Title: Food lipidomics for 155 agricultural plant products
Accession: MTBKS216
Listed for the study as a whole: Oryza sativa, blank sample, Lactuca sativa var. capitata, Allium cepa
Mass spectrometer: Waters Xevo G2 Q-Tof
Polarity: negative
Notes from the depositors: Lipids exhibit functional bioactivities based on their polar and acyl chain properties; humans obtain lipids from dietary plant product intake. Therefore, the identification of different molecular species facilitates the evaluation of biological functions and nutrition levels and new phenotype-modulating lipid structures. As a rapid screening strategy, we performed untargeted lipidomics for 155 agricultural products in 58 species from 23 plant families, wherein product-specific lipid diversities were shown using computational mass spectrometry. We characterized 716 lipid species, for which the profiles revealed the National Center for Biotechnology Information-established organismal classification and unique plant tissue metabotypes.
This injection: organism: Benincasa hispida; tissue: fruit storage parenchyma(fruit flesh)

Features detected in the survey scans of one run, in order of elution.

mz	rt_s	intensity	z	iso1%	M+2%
669.453	456	2.7e2	-	-	-
693.450	456	2.5e2	-	-	-
144.880	456	2.5e2	-	-	-
110.025	456	1.7e2	-	-	-
137.010	456	1.6e2	-	-	-
162.845	456	1.6e2	-	-	-
671.465	457	4.6e2	-	-	-
670.462	457	1.7e2	-	-	-
243.899	457	2.2e2	-	-	-
158.892	457	1.6e2	-	-	-
1447.994	457	2.2e2	-	-	-
136.051	457	1.7e2	-	-	-
669.454	459	4.1e2	-	-	-
693.461	459	3.8e2	-	-	-
127.054	459	2.4e2	-	-	-
1288.969	459	4.6e2	-	-	-
955.768	459	2.3e2	-	-	-
695.472	460	4.4e2	-	-	-
144.884	460	2.8e2	-	-	-
123.058	460	2.6e2	-	-	-
148.054	460	2.2e2	-	-	-
1289.969	460	2.0e2	-	-	-
127.046	460	1.6e2	-	-	-
160.892	461	1.9e2	-	-	-
199.804	462	4.6e2	-	-	-
320.716	462	3.8e2	-	-	-
1313.977	462	3.1e2	-	-	-
485.293	462	2.4e2	-	-	-
137.035	462	2.1e2	-	-	-
671.471	462	4.3e2	-	-	-
255.820	462	2.6e2	-	-	-
670.457	462	2.4e2	-	-	-
185.911	462	2.0e2	-	-	-
160.842	463	1.8e2	-	-	-
243.897	463	3.4e2	-	-	-
691.439	464	2.0e2	-	-	-
1314.984	464	2.0e2	-	-	-
144.881	464	5.4e2	-	-	-
146.036	464	1.7e2	-	-	-
182.840	464	2.3e2	-	-	-
125.037	464	2.0e2	-	-	-
123.055	464	3.7e2	-	-	-
673.471	464	1.8e2	-	-	-
320.718	465	3.8e2	-	-	-
221.844	465	3.8e2	-	-	-
134.037	465	3.0e2	-	-	-
124.052	465	2.9e2	-	-	-
672.468	465	2.7e2	-	-	-
199.804	465	2.7e2	-	-	-
101.935	465	2.2e2	-	-	-
670.464	465	1.8e2	-	-	-
131.038	465	1.6e2	-	-	-
181.936	465	1.6e2	-	-	-
243.900	466	4.1e2	-	-	-
322.717	466	3.3e2	-	-	-
671.458	466	4.3e2	-	-	-
669.458	466	4.1e2	-	-	-
142.884	467	3.7e2	-	-	-
142.889	467	3.6e2	-	-	-
694.454	467	2.6e2	-	-	-
134.039	467	2.1e2	-	-	-
697.482	467	2.1e2	-	-	-
670.451	467	1.8e2	-	-	-
672.478	467	4.9e2	-	-	-
159.977	467	3.2e2	-	-	-
130.043	467	2.4e2	-	-	-
146.964	468	3.7e2	-	-	-
219.849	468	2.5e2	-	-	-
324.718	468	2.1e2	-	-	-
299.206	468	4.6e2	-	-	-
187.942	468	2.3e2	-	-	-
139.013	468	2.6e2	-	-	-
106.042	468	2.2e2	-	-	-
669.457	469	4.2e2	-	-	-
181.941	469	1.6e2	-	-	-
107.026	470	2.5e2	-	-	-
148.051	470	1.7e2	-	-	-
134.037	470	2.6e2	-	-	-
670.463	470	2.3e2	-	-	-
969.781	471	3.3e2	-	-	-
162.894	471	1.8e2	-	-	-
261.897	471	1.7e2	-	-	-
243.954	471	1.6e2	-	-	-
970.783	472	4.0e2	-	-	-
670.453	472	2.4e2	-	-	-
672.478	472	2.1e2	-	-	-
693.449	472	4.8e2	-	-	-
322.715	472	4.6e2	-	-	-
101.936	472	2.1e2	-	-	-
697.475	473	1.7e2	-	-	-
219.847	473	4.2e2	-	-	-
130.043	473	2.6e2	-	-	-
120.058	473	1.8e2	-	-	-
669.448	473	3.9e2	-	-	-
121.039	473	2.6e2	-	-	-
1291.966	474	4.9e2	-	-	-
142.882	474	4.0e2	-	-	-
148.055	474	2.7e2	-	-	-
672.465	474	2.0e2	-	-	-
749.628	474	4.1e2	-	-	-
124.053	474	2.3e2	-	-	-
144.888	474	5.5e2	-	-	-
146.968	474	5.1e2	-	-	-
299.202	474	5.5e2	-	-	-
123.058	474	2.0e2	-	-	-
199.806	475	4.8e2	-	-	-
494.110	475	1.7e2	-	-	-
748.610	475	4.0e2	-	-	-
320.715	475	2.3e2	-	-	-
696.481	475	1.9e2	-	-	-
671.465	476	4.7e2	-	-	-
320.721	476	2.8e2	-	-	-
106.042	476	2.4e2	-	-	-
107.031	476	1.8e2	-	-	-
134.038	476	1.7e2	-	-	-
182.838	476	1.6e2	-	-	-
144.883	477	4.9e2	-	-	-
693.461	477	4.4e2	-	-	-
174.872	477	1.6e2	-	-	-
695.465	477	4.2e2	-	-	-
673.480	477	1.6e2	-	-	-
142.888	478	2.6e2	-	-	-
971.785	478	2.9e2	-	-	-
102.938	478	2.3e2	-	-	-
136.051	478	1.7e2	-	-	-
972.793	478	4.3e2	-	-	-
137.011	479	3.6e2	-	-	-
199.808	480	3.8e2	-	-	-
119.949	480	2.9e2	-	-	-
139.011	480	1.8e2	-	-	-
159.979	480	1.6e2	-	-	-
257.821	480	2.8e2	-	-	-
142.884	480	3.2e2	-	-	-
756.443	480	2.1e2	-	-	-
699.504	480	1.6e2	-	-	-
221.841	481	2.7e2	-	-	-
299.206	481	3.6e2	-	-	-
695.499	481	2.3e2	-	-	-
146.969	481	3.6e2	-	-	-
187.943	481	3.6e2	-	-	-
123.054	481	2.3e2	-	-	-
972.793	481	2.2e2	-	-	-
134.041	481	1.6e2	-	-	-
669.451	481	3.9e2	-	-	-
148.054	482	2.3e2	-	-	-
144.877	482	4.5e2	-	-	-
693.462	482	3.9e2	-	-	-
756.460	482	2.7e2	-	-	-
257.817	483	1.6e2	-	-	-
322.719	483	2.9e2	-	-	-
221.839	483	1.6e2	-	-	-
137.033	483	1.9e2	-	-	-
221.850	484	2.6e2	-	-	-
134.038	484	2.0e2	-	-	-
146.966	484	3.9e2	-	-	-
124.054	484	1.6e2	-	-	-
1265.975	484	3.3e2	-	-	-
670.464	484	1.7e2	-	-	-
299.208	484	4.8e2	-	-	-
1267.984	484	2.8e2	-	-	-
123.059	484	2.4e2	-	-	-
159.976	484	2.0e2	-	-	-
107.027	484	1.8e2	-	-	-
106.043	485	3.6e2	-	-	-
1267.005	485	2.4e2	-	-	-
124.051	485	3.6e2	-	-	-
121.040	485	2.4e2	-	-	-
696.475	485	1.6e2	-	-	-
1291.983	485	5.1e2	1	51	-
195.816	485	4.0e2	-	-	-
219.846	486	5.0e2	-	-	-
136.049	486	2.5e2	-	-	-
673.483	486	2.4e2	-	-	-
245.898	486	1.6e2	-	-	-
255.823	486	2.3e2	-	-	-
142.884	487	2.8e2	-	-	-
257.823	487	1.8e2	-	-	-
195.811	487	5.5e2	-	-	-
148.052	487	2.3e2	-	-	-
286.754	487	2.2e2	-	-	-
245.898	487	1.6e2	-	-	-
322.717	488	4.1e2	-	-	-
221.847	488	2.4e2	-	-	-
243.901	488	3.1e2	-	-	-
670.462	488	1.9e2	-	-	-
669.447	489	5.1e2	-	-	-
672.470	489	2.5e2	-	-	-
142.879	489	2.2e2	-	-	-
121.041	489	2.9e2	-	-	-
146.970	490	4.1e2	-	-	-
199.808	490	3.9e2	-	-	-
106.043	490	2.1e2	-	-	-
756.458	490	2.0e2	-	-	-
122.035	490	1.9e2	-	-	-
697.481	490	1.8e2	-	-	-
138.023	490	1.6e2	-	-	-
142.884	490	4.4e2	-	-	-
320.715	490	3.5e2	-	-	-
134.035	490	1.7e2	-	-	-
221.841	490	2.9e2	-	-	-
